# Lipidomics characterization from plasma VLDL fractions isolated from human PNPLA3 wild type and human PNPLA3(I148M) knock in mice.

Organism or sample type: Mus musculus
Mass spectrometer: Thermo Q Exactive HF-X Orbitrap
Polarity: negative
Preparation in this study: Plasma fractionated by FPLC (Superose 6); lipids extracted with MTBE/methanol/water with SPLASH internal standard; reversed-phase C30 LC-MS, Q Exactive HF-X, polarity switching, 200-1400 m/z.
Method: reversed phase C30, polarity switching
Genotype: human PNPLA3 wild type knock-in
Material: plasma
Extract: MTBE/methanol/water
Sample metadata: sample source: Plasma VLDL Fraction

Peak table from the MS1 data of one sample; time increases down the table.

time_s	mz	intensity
722	393.943	6.5e4
723	552.943	7.2e4
723	610.842	6.1e4
724	452.923	1.4e5
724	249.964	1.2e5
725	720.591	1.6e5
725	721.586	1.3e5
725	362.876	6.9e4
726	538.927	1.0e5
726	756.946	6.4e4
726	540.924	5.8e4
726	290.119	7.5e4
727	304.914	9.5e4
727	440.889	4.6e4
728	249.964	8.5e4
728	231.049	5.9e4
729	843.594	5.7e4
730	362.942	9.1e4
730	747.570	9.0e4
730	403.093	8.5e4
730	582.882	7.5e4
730	642.807	7.3e4
730	753.544	6.9e4
730	430.928	4.4e4
731	280.090	6.2e4
731	634.882	5.9e4
731	227.028	5.2e4
732	850.562	1.6e5
733	568.892	1.6e5
733	245.989	8.9e4
733	699.619	8.5e4
733	469.945	8.1e4
733	219.098	7.9e4
733	235.919	5.7e4
733	200.919	5.6e4
733	539.865	1.4e5
733	521.916	1.3e5
733	455.411	1.1e5
733	602.853	1.1e5
733	397.369	1.0e5
733	727.601	9.5e4
733	530.811	7.8e4
733	221.154	7.0e4
734	508.869	1.7e5
734	262.075	1.6e5
734	530.935	1.4e5
734	427.972	1.3e5
734	570.826	1.3e5
734	538.837	1.2e5
734	770.962	1.0e5
734	496.850	9.4e4
734	495.480	8.3e4
735	474.908	1.7e5
735	540.834	1.6e5
735	542.831	1.3e5
735	362.876	8.0e4
736	572.822	1.8e5
736	532.932	1.8e5
736	534.867	1.7e5
736	574.820	1.7e5
736	249.964	1.6e5
736	576.816	1.2e5
736	474.933	1.2e5
736	358.086	9.9e4
736	844.949	9.6e4
736	411.385	8.5e4
736	209.154	8.5e4
736	413.091	8.4e4
736	438.949	8.1e4
736	544.853	7.7e4
736	467.949	7.0e4
736	301.527	5.7e4
737	470.914	1.8e5
737	208.073	1.3e5
737	458.956	1.1e5
737	249.118	1.0e5
737	558.869	1.0e5
737	422.937	9.7e4
737	598.857	8.3e4
737	436.978	8.2e4
737	544.828	8.2e4
737	407.169	6.9e4
738	454.901	1.3e5
738	294.179	1.1e5
738	622.797	9.8e4
738	290.120	9.3e4
738	218.078	7.9e4
738	342.053	7.3e4
738	543.028	6.9e4
738	527.468	6.3e4
738	239.067	6.1e4
739	526.817	1.4e5
739	528.814	1.1e5
739	262.990	1.0e5
739	723.622	9.4e4
739	701.585	9.0e4
739	496.974	8.2e4
739	524.908	8.1e4
739	510.866	7.8e4
739	528.938	5.7e4
